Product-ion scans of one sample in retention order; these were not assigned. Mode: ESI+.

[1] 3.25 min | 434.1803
# > 60 %
322.079
# 25–60 %
281.050 265.084 311.093 354.107 339.086 307.061 293.081 371.101 340.092 245.081 265.044 279.062 278.055

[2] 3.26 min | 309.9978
# > 60 %
199.937 155.949
# 25–60 %
195.068 156.954 197.938 155.927
# 5–25 %
167.074 184.943 108.045 182.951 153.946 214.963 144.951 201.939

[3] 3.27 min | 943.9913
# > 60 %
943.999
# 25–60 %
615.162 483.335 509.982 395.984 325.126 751.088 334.105 463.880 230.914 391.037 922.050 426.134 367.092

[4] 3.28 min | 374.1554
# > 60 %
239.069 313.106 312.099 314.114 281.077 284.069 181.066 283.096 237.051 238.059
# 25–60 %
210.062 299.091 267.063 225.091

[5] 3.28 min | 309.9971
# > 60 %
199.935 155.947 195.068
# 25–60 %
156.955 153.952 197.938 201.933 198.939 154.954 184.947 183.942 94.068 271.991 273.976

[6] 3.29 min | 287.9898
# > 60 %
195.068 197.937
# 25–60 %
153.952 154.958 151.950 167.074 155.959 230.917 177.057 155.073 196.934 168.927
# 5–25 %
179.939 193.949

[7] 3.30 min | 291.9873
# > 60 %
155.948 199.939 167.073
# 25–60 %
153.950 156.951 195.069 183.946 274.984 143.097 92.048 202.110
# 5–25 %
166.068 259.921 168.939

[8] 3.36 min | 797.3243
# > 60 %
394.161
# 25–60 %
426.152 395.167 382.162
# 5–25 %
368.115 223.966 358.936 338.108 214.061 261.080 337.096 395.117 246.887 366.107

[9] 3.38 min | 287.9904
# > 60 %
153.949 167.071
# 25–60 %
151.953 152.952 195.070 168.076 195.942 154.955
# 5–25 %
270.976 99.040 181.961 130.068 51.978 174.082

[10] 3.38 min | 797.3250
# > 60 %
394.161 426.152
# 25–60 %
395.161 365.968 390.187 219.054 403.453
# 5–25 %
758.881 411.149 327.949 721.820 314.011 622.942 641.830

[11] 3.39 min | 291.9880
# > 60 %
155.948 195.069 199.938
# 25–60 %
167.073 166.066 156.954 153.949 154.957 197.939
# 5–25 %
184.949 200.939 157.950 198.953 218.977

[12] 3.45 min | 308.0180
# > 60 %
197.939 199.937 214.961
# 25–60 %
155.947 212.962 200.945 152.949 216.964
# 5–25 %
152.074 122.086 147.074 104.026 201.935 154.959

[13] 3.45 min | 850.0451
# > 60 %
807.999
# 25–60 %
809.016 154.125 511.556 146.007 528.993 396.083 635.974 245.944 247.019 359.952
# 5–25 %
391.214 523.027 675.983

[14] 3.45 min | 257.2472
# > 60 %
242.190 162.127
# 5–25 %
94.066 174.126 131.089 145.104 152.081 112.927 186.089 109.104 153.077 184.869 130.079 135.114

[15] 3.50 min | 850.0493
# > 60 %
808.008
# 25–60 %
675.979 116.034 175.983 232.842 458.204 808.961 268.894 563.956 177.988 367.111 523.953 635.994 440.009

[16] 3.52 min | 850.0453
# > 60 %
808.001
# 5–25 %
808.998 181.961 481.049 387.993 176.031 359.947 130.823 552.021 603.572 346.311 175.986 374.936 694.009

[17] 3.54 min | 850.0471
# > 60 %
808.000
# 25–60 %
808.986
# 5–25 %
809.025 563.968 675.985 674.543 227.933 436.933 705.989 155.981 237.972 410.979 693.993 789.951

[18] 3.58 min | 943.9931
# > 60 %
943.979 943.997
# 25–60 %
409.218 498.482
# 5–25 %
618.815 453.000 782.144 359.105 929.832 399.047 831.998 463.909 696.118 807.789

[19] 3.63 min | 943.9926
# > 60 %
943.992
# 25–60 %
354.035 356.988 285.181 599.013 714.735 696.942 122.985 277.072 353.002 498.500 480.761 652.116 599.622

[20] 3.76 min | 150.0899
# > 60 %
106.069
# 25–60 %
133.077
# 5–25 %
127.019

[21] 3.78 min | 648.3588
# > 60 %
648.349
# 25–60 %
513.151 264.141 451.489 133.084 645.314 524.293 228.056 420.051 311.256 453.152 181.084 359.241 91.095

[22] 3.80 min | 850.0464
# > 60 %
807.999
# 25–60 %
511.146 522.053 192.960 523.940 749.992 267.008 681.482 808.666 232.924 319.936 585.438 349.973 686.954

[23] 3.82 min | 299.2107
# > 60 %
185.118
# 25–60 %
254.194 186.140 197.119 154.949 168.056 133.068 212.145
# 5–25 %
183.105 184.114 240.182 136.929 196.106 241.136

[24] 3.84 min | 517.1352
# > 60 %
517.137
# 25–60 %
124.938 213.104 202.130 168.937 479.117 497.146 455.287 259.097 499.129 273.954 293.115 260.052 337.951

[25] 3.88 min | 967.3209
# > 60 %
495.150
# 25–60 %
496.168
# 5–25 %
413.954 495.036 367.096 128.065 450.758 588.552 445.092 783.704 832.951 400.846 166.160 517.180

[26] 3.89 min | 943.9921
# > 60 %
943.999 486.982 442.484 337.179
# 25–60 %
356.177 392.061 397.105 355.195 395.141 453.979 278.164 322.025 713.507 162.999

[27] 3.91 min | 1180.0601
# > 60 %
259.054
# 25–60 %
943.991
# 5–25 %
944.977 494.925 262.065 1093.631 260.064 1025.746 261.070 607.632 943.715 242.147 259.128 260.180

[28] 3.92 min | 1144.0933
# > 60 %
223.090
# 25–60 %
943.979
# 5–25 %
224.099 944.984 387.025 836.827 132.985 769.041 946.009 133.985 568.979 854.666 796.206 889.869

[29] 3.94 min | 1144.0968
# > 60 %
223.095
# 25–60 %
944.003
# 5–25 %
71.018 65.904 223.058 693.789 121.902 237.159 842.947 369.208 722.826 133.985 944.950 224.103

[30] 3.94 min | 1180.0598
# > 60 %
259.057
# 25–60 %
943.999 520.858
# 5–25 %
261.066 260.060 257.187 909.870 664.085 944.971 204.036 266.176 259.129 738.941 364.998

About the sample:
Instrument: maXis
Preparation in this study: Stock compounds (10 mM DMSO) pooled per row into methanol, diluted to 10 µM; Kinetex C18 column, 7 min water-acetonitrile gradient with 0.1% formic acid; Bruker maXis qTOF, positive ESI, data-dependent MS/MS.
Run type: standard
Extract: methanol
Dose: 10 µM
Data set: NIH Pharmacologically Active Library
